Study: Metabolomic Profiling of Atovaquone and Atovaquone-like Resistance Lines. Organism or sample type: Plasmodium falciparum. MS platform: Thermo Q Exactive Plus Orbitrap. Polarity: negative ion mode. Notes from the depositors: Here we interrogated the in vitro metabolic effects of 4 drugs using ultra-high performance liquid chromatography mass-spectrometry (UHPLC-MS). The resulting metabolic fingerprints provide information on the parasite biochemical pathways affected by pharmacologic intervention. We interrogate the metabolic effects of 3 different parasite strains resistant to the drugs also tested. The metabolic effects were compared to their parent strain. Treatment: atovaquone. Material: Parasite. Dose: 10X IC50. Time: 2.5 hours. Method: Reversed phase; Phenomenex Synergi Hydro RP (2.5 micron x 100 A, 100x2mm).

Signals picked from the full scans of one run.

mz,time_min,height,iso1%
723.565,19.28,1.7e5,41
694.575,19.28,1.6e5,37
430.256,19.28,1.5e5,-
665.523,19.28,1.4e5,-
594.413,19.28,1.3e5,31
576.402,19.28,1.3e5,-
471.292,19.28,1.2e5,-
555.474,19.28,1.1e5,29
485.432,19.28,1.1e5,-
553.459,19.28,9.9e4,34
429.278,19.28,8.8e4,-
408.310,19.29,5.7e5,23
667.502,19.29,4.0e5,37
652.492,19.29,2.7e5,39
260.187,19.29,2.5e5,15
422.295,19.29,1.9e5,24
663.507,19.29,1.6e5,-
663.470,19.29,1.5e5,44
730.502,19.29,1.5e5,38
719.534,19.29,1.1e5,48
431.273,19.29,1.1e5,-
611.538,19.29,1.1e5,47
527.479,19.29,1.0e5,-
362.284,19.29,9.9e4,-
386.328,19.30,1.8e5,-
554.490,19.30,9.2e4,-
662.585,19.31,2.4e5,51
338.234,19.31,1.7e5,-
362.235,19.31,1.6e5,-
703.539,19.32,3.1e5,49
672.460,19.32,9.0e4,-
263.213,19.32,1.9e5,-
304.192,19.32,1.6e5,-
717.518,19.32,1.2e5,49
367.303,19.32,8.9e4,-
324.219,19.33,4.6e5,17
435.287,19.33,4.1e5,23
467.222,19.33,1.0e5,-
362.217,19.33,9.9e4,-
333.201,19.33,9.4e4,-
562.423,19.33,9.2e4,-
335.271,19.34,6.7e5,21
453.370,19.34,2.3e5,27
371.247,19.34,1.8e5,-
951.257,19.34,1.6e5,58
636.460,19.34,1.2e5,40
595.506,19.34,1.1e5,41
393.349,19.34,1.0e5,-
301.250,19.34,1.0e5,-
537.402,19.34,9.1e4,-
636.533,19.35,4.2e5,37
604.470,19.35,1.9e5,34
372.250,19.35,1.0e5,-
355.224,19.36,2.7e5,18
566.418,19.36,1.7e5,34
609.460,19.36,1.5e5,36
608.428,19.36,1.1e5,35
537.391,19.37,2.4e5,28
280.179,19.37,2.4e5,-
441.170,19.37,1.7e5,-
551.407,19.37,1.4e5,-
529.138,19.37,1.3e5,-
341.161,19.37,1.1e5,-
355.297,19.37,9.7e4,-
374.217,19.38,6.0e5,14
394.260,19.38,5.8e5,23
350.195,19.38,3.1e5,17
373.220,19.38,2.8e5,13
372.214,19.38,2.0e5,-
469.329,19.38,1.9e5,31
385.179,19.38,1.6e5,-
568.433,19.38,1.3e5,35
618.449,19.38,1.1e5,-
334.239,19.39,6.2e5,20
409.271,19.39,1.7e5,22
385.227,19.39,1.4e5,26
569.418,19.39,1.3e5,37
393.968,19.39,1.2e5,-
495.344,19.39,1.2e5,-
413.266,19.39,1.2e5,-
347.234,19.39,1.1e5,-
644.465,19.39,9.6e4,-
319.216,19.39,9.0e4,-
449.150,19.40,5.0e5,23
371.255,19.40,4.0e5,22
385.308,19.40,2.3e5,21
457.402,19.40,1.5e5,-
336.195,19.40,1.3e5,-
356.317,19.40,1.0e5,-
580.434,19.40,9.6e4,-
293.187,19.41,1.4e5,-
547.255,19.41,1.1e5,34
316.250,19.43,3.1e5,16
592.433,19.43,1.0e5,-
285.126,19.44,5.1e5,15
323.271,19.44,2.4e5,20
469.438,19.44,2.3e5,-
294.208,19.44,2.1e5,-
305.208,19.44,1.8e5,-
274.203,19.44,1.6e5,-
382.260,19.44,1.5e5,-
405.259,19.44,1.3e5,-
425.266,19.44,1.2e5,-
336.218,19.44,1.2e5,-
322.239,19.44,1.0e5,-
494.397,19.44,9.8e4,-
384.240,19.45,2.1e5,-
435.270,19.45,1.4e5,-
388.233,19.45,1.1e5,-
464.302,19.47,2.6e5,33
257.176,19.47,1.4e5,-
362.282,19.47,1.2e5,-
330.184,19.47,9.7e4,-
251.153,19.47,9.0e4,-
544.966,19.48,4.4e5,11
330.229,19.50,6.2e5,18
290.176,19.50,1.7e5,-
386.255,19.50,1.6e5,23
270.208,19.51,6.9e5,15
252.161,19.51,3.3e5,14
425.339,19.51,2.9e5,28
501.250,19.51,1.6e5,30
318.229,19.51,1.5e5,-
411.350,19.51,1.4e5,-
459.203,19.51,1.3e5,-
449.174,19.51,9.9e4,-
255.160,19.51,9.4e4,-
510.228,19.52,3.1e5,30
395.244,19.52,2.2e5,23
471.362,19.52,1.4e5,30
491.347,19.52,1.0e5,-
597.522,19.52,9.9e4,-
593.527,19.52,9.3e4,-
823.549,19.52,9.1e4,58
515.368,19.53,3.6e5,27
740.512,19.53,3.6e5,46
514.372,19.53,1.8e5,-
316.936,19.53,9.6e4,-
432.331,19.54,6.8e5,21
387.328,19.54,4.4e5,-
408.310,19.54,3.8e5,23
277.145,19.54,3.6e5,16
431.335,19.54,3.2e5,13
653.621,19.54,2.0e5,35
350.234,19.54,1.9e5,24
609.522,19.54,1.5e5,40
328.250,19.54,1.2e5,-
422.295,19.54,1.1e5,-
314.939,19.54,1.1e5,-
421.271,19.55,2.3e5,25
349.227,19.55,2.0e5,-
463.337,19.55,1.2e5,-
373.271,19.57,2.7e5,22
313.250,19.57,2.3e5,19
487.301,19.57,1.5e5,24
543.363,19.57,1.2e5,-
439.354,19.58,2.2e5,25
314.234,19.58,2.1e5,20
951.258,19.58,1.3e5,60
838.942,19.58,1.2e5,-
470.397,19.58,1.1e5,-
342.265,19.58,1.1e5,-
362.255,19.58,9.7e4,-
418.967,19.59,3.1e5,-
256.192,19.61,2.9e5,16
412.271,19.61,2.0e5,23
317.200,19.62,1.8e5,-
365.281,19.62,1.6e5,23
401.258,19.62,1.5e5,29
508.376,19.62,1.1e5,-
409.308,19.63,2.2e5,27
279.244,19.63,2.1e5,18
497.233,19.63,9.7e4,-
471.381,19.64,1.0e5,-
512.407,19.65,4.2e5,33
256.228,19.65,2.2e5,-
511.375,19.65,2.1e5,30
596.465,19.65,1.8e5,36
514.423,19.65,1.7e5,31
529.386,19.65,1.4e5,32
557.490,19.65,1.4e5,34
544.433,19.65,1.2e5,40
459.345,19.66,2.3e5,26
337.250,19.66,1.9e5,22
501.391,19.66,1.1e5,-
540.402,19.66,1.0e5,39
528.402,19.66,1.0e5,-
479.312,19.66,9.1e4,-
487.412,19.67,5.1e5,28
326.165,19.67,2.3e5,-
586.481,19.67,2.1e5,37
497.396,19.67,1.7e5,31
424.307,19.67,1.1e5,-
370.216,19.67,1.1e5,-
427.354,19.67,1.0e5,-
349.220,19.67,9.7e4,-
539.407,19.67,8.9e4,-
572.465,19.67,8.9e4,-
316.249,19.68,6.6e5,20
513.391,19.68,4.3e5,30
291.198,19.68,3.6e5,14
389.303,19.68,3.2e5,22
515.407,19.68,3.2e5,27
584.465,19.68,2.0e5,31
350.217,19.68,2.0e5,-
334.208,19.68,1.8e5,-
530.418,19.68,1.4e5,30
583.434,19.68,1.3e5,38
568.433,19.68,1.3e5,30
598.444,19.68,1.1e5,37
525.391,19.68,9.4e4,-
572.501,19.68,3.0e5,33
529.422,19.68,2.2e5,23
358.260,19.69,4.6e5,21
582.449,19.69,2.3e5,35
531.402,19.69,1.3e5,-
369.313,19.69,1.3e5,-
421.156,19.70,3.5e5,23
368.245,19.70,2.7e5,20
396.276,19.70,2.6e5,-
535.373,19.70,2.2e5,32
397.271,19.70,2.1e5,25
252.197,19.70,2.0e5,16
499.376,19.70,1.6e5,27
387.287,19.70,1.4e5,-
567.439,19.70,1.4e5,-
612.331,19.70,1.2e5,30
617.454,19.70,1.2e5,37
668.394,19.71,5.8e5,38
360.240,19.71,4.5e5,20
555.438,19.71,4.2e5,34
308.200,19.71,2.8e5,17
634.481,19.71,1.3e5,41
517.130,19.71,1.2e5,-
638.512,19.71,1.2e5,36
431.185,19.71,9.3e4,-
385.179,19.72,9.1e4,-
594.964,19.73,5.2e5,12
352.250,19.73,3.0e5,21
321.219,19.73,1.6e5,-
636.497,19.73,1.3e5,37
650.476,19.73,9.3e4,34
359.256,19.74,5.7e5,21
387.236,19.74,3.3e5,13
355.261,19.74,3.1e5,20
364.211,19.74,2.4e5,16
279.208,19.74,2.2e5,20
437.303,19.74,1.9e5,23
257.166,19.74,1.4e5,-
359.185,19.74,1.1e5,-
652.492,19.74,9.8e4,49
320.223,19.75,1.6e5,20
391.274,19.75,1.4e5,-
439.282,19.75,9.0e4,-
888.938,19.76,2.2e5,-
421.971,19.76,1.5e5,-
696.413,19.76,1.3e5,44
444.467,19.76,1.3e5,-
443.965,19.77,6.6e5,-
430.365,19.77,5.4e5,26
427.318,19.77,2.7e5,-
606.449,19.77,1.0e5,36
308.223,19.78,3.1e5,20
283.239,19.78,2.2e5,18
359.211,19.78,9.0e4,-
291.160,19.79,1.6e5,-
370.344,19.79,9.4e4,-
394.308,19.80,5.9e5,26
323.234,19.80,4.9e5,21
383.256,19.80,4.4e5,20
546.428,19.80,3.6e5,29
356.281,19.80,1.4e5,24
286.203,19.80,1.3e5,-
460.332,19.80,1.0e5,-
556.307,19.81,1.9e5,32
494.397,19.81,1.7e5,31
334.287,19.81,1.6e5,21
484.376,19.82,3.8e5,27
332.245,19.82,2.8e5,21
424.355,19.82,9.2e4,-
527.433,19.83,5.4e5,40
490.365,19.83,3.8e5,33
299.190,19.83,3.4e5,21
441.297,19.83,2.2e5,29
439.318,19.83,1.5e5,-
297.219,19.84,3.3e5,17
489.213,19.84,1.1e5,31
635.549,19.86,4.7e5,39
673.528,19.86,9.9e4,-
264.164,19.87,4.5e5,12
564.820,19.87,2.3e5,-
516.926,19.87,1.1e5,-
658.024,19.87,1.1e5,-
265.229,19.88,6.3e5,20
560.826,19.88,6.2e5,18
477.353,19.88,6.1e5,21
337.286,19.88,5.4e5,20
302.234,19.88,5.4e5,18
318.905,19.88,5.3e5,-
464.851,19.88,5.2e5,9
504.890,19.88,4.0e5,13
316.908,19.88,4.0e5,-
558.829,19.88,3.3e5,18
484.412,19.88,3.2e5,30
476.356,19.88,3.0e5,-
491.870,19.88,2.9e5,16
441.370,19.88,2.6e5,22
427.282,19.88,2.6e5,29
468.845,19.88,2.5e5,-
320.902,19.88,2.5e5,-
462.854,19.88,2.4e5,-
502.893,19.88,2.2e5,-
453.332,19.88,2.0e5,23
250.145,19.88,1.9e5,-
474.879,19.88,1.8e5,-
489.873,19.88,1.6e5,-
476.877,19.88,1.6e5,-
340.250,19.88,1.5e5,-
383.292,19.88,1.3e5,-
453.370,19.88,1.3e5,-
508.884,19.88,1.3e5,-
801.210,19.88,1.3e5,34
656.027,19.88,1.3e5,-
254.249,19.88,1.2e5,-
373.263,19.88,1.2e5,-
495.864,19.88,1.1e5,-
252.161,19.88,1.0e5,-
322.203,19.88,1.0e5,-
736.185,19.88,1.0e5,38
280.931,19.88,9.8e4,-
472.883,19.88,9.6e4,-
785.533,19.88,9.1e4,56
518.923,19.88,9.1e4,-
282.928,19.88,8.9e4,-
515.332,19.88,8.8e4,-
328.213,19.89,3.7e5,18
395.256,19.89,1.9e5,21
328.250,19.89,1.7e5,18
671.570,19.89,9.0e4,-
330.229,19.91,4.2e5,18
318.184,19.91,1.7e5,-
654.543,19.91,1.4e5,39
335.211,19.92,3.1e5,17
351.302,19.92,1.2e5,-
509.360,19.92,1.1e5,35
324.218,19.93,6.6e5,20
415.355,19.93,4.0e5,24
438.359,19.93,2.6e5,32
335.271,19.93,2.5e5,22
919.231,19.93,1.5e5,55
526.386,19.93,9.8e4,30
455.422,19.94,6.0e5,29
347.234,19.94,4.6e5,23
277.145,19.94,3.3e5,17
396.295,19.94,1.3e5,-
298.239,19.94,9.8e4,-
938.935,19.95,3.4e5,19
469.465,19.95,3.2e5,-
313.079,19.95,2.7e5,-
463.319,19.95,2.1e5,28
446.969,19.96,2.5e5,-
296.223,19.96,2.5e5,-
320.200,19.96,2.0e5,16
521.976,19.96,1.5e5,-
535.248,19.96,8.9e4,-
361.271,19.97,5.0e5,21
264.197,19.97,3.6e5,17
479.386,19.97,3.0e5,-
365.281,19.97,2.7e5,21
401.258,19.97,1.5e5,26
457.365,19.97,1.4e5,27
263.165,19.98,1.3e5,-
592.434,19.98,1.0e5,-
413.198,19.99,2.0e5,27
656.559,19.99,1.3e5,36
292.192,20.00,2.9e5,18
511.375,20.00,1.6e5,26
332.224,20.00,1.6e5,24
301.250,20.00,1.1e5,-
288.218,20.01,3.1e5,15
433.346,20.01,3.0e5,23
451.318,20.01,1.8e5,30
338.271,20.01,1.5e5,21
494.397,20.01,1.3e5,28
465.298,20.01,1.2e5,27
453.298,20.02,2.5e5,25
448.307,20.02,2.2e5,28
335.234,20.02,9.1e4,-
350.217,20.03,9.1e4,-
424.355,20.04,9.3e4,-
310.239,20.05,3.5e5,18
484.376,20.05,1.9e5,27
329.281,20.05,1.8e5,-
556.307,20.05,1.0e5,31
269.212,20.05,9.5e4,-
460.332,20.05,8.9e4,-
411.287,20.06,5.3e5,23
399.323,20.06,3.3e5,28
429.297,20.06,2.7e5,21
314.234,20.06,1.7e5,-
